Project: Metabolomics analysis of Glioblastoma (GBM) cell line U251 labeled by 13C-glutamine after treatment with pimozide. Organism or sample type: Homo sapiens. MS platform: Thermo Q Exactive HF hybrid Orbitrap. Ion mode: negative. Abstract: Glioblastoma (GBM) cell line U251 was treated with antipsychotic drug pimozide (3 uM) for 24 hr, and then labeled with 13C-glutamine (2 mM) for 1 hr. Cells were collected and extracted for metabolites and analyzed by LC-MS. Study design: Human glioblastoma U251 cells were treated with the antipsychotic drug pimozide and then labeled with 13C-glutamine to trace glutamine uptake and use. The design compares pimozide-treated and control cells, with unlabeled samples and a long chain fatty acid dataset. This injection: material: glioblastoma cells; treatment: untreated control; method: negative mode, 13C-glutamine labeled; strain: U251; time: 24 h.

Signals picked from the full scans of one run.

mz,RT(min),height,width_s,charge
132.923,6.45,3.2e5,2,-
161.842,6.45,1.5e6,13,-
129.019,6.45,2.1e5,2,-
277.020,6.45,1.9e5,3,-
189.040,6.45,1.9e5,3,-
163.839,6.46,1.5e6,13,-
132.030,6.46,2.1e5,1,-
174.954,6.46,1.3e6,11,-
213.927,6.46,2.1e5,1,-
130.996,6.46,1.9e5,1,-
330.919,6.46,1.9e5,1,-
160.061,6.46,2.1e5,2,-
152.872,6.47,2.1e5,4,-
176.950,6.47,2.3e5,2,-
305.045,6.47,6.9e5,6,1
268.901,6.47,6.3e5,7,-
320.932,6.47,4.6e5,11,-
154.947,6.47,4.2e5,5,-
287.911,6.47,4.2e5,4,-
270.897,6.47,4.1e5,11,-
302.994,6.47,2.6e5,5,-
366.886,6.47,2.0e5,2,-
363.933,6.47,1.9e5,1,-
393.277,6.47,1.9e5,2,-
144.067,6.47,1.9e5,1,-
265.020,6.47,1.6e5,2,-
139.985,6.47,6.7e5,2,-
232.924,6.47,6.7e5,3,-
259.129,6.47,6.5e5,5,-
236.929,6.47,6.2e5,7,-
364.889,6.47,2.9e5,3,-
322.929,6.47,2.4e5,1,-
305.068,6.49,2.0e5,2,-
238.926,6.50,2.6e5,6,-
455.097,6.50,1.8e5,2,-
176.859,6.50,1.9e5,5,-
219.845,6.51,1.1e6,12,-
221.842,6.51,6.3e5,10,-
139.051,6.51,2.7e5,2,-
181.072,6.51,2.7e5,3,-
178.859,6.51,2.3e5,5,-
174.861,6.51,1.9e5,5,-
219.045,6.51,1.0e6,3,-
310.061,6.51,1.7e5,5,-
267.847,6.52,1.8e5,3,-
70.946,6.53,8.1e5,5,-
72.943,6.53,6.3e5,5,-
128.999,6.53,2.6e5,2,-
175.044,6.53,3.2e5,3,-
130.996,6.53,2.2e5,1,-
177.860,6.53,1.9e5,5,-
315.833,6.53,1.8e5,4,-
130.051,6.53,1.7e5,3,-
279.866,6.54,2.5e5,5,-
147.030,6.54,9.9e5,9,1
180.860,6.54,2.9e5,5,-
150.031,6.54,1.4e6,2,-
145.014,6.54,1.1e6,2,1
259.004,6.54,4.7e5,2,-
105.038,6.54,3.7e5,2,-
101.024,6.54,3.5e5,4,-
328.114,6.54,3.3e5,2,-
265.850,6.54,3.0e5,5,-
281.863,6.54,1.8e5,4,-
148.024,6.54,1.7e5,2,-
379.077,6.55,2.0e5,1,-
142.975,6.56,5.4e5,3,-
270.790,6.57,2.2e5,1,-
784.282,6.57,2.0e5,1,-
266.795,6.57,3.6e5,2,-
780.288,6.57,3.2e5,1,-
87.973,6.57,3.0e5,3,-
344.722,6.57,1.8e5,1,-
632.421,6.57,1.6e6,2,-
628.427,6.57,1.1e6,2,-
704.357,6.57,1.0e6,2,-
552.496,6.57,8.9e5,2,-
708.352,6.57,8.7e5,1,-
562.483,6.57,6.8e5,2,-
702.359,6.57,5.9e5,2,-
636.415,6.57,5.7e5,2,-
710.348,6.57,4.5e5,2,-
340.685,6.57,3.2e5,2,-
782.284,6.57,2.7e5,1,-
778.291,6.57,2.3e5,2,-
712.346,6.57,2.0e5,1,-
564.480,6.57,1.9e5,1,-
490.548,6.57,1.7e5,2,-
192.863,6.57,1.7e5,1,-
114.894,6.57,1.2e6,3,-
488.550,6.57,6.5e5,2,-
268.792,6.57,5.1e5,2,-
263.097,6.57,4.8e5,2,-
414.618,6.57,4.3e5,2,-
337.047,6.57,4.2e5,2,-
134.943,6.57,3.0e5,2,-
626.429,6.57,2.9e5,2,-
342.726,6.57,2.2e5,1,-
188.826,6.58,1.2e6,2,-
634.418,6.58,9.8e5,2,-
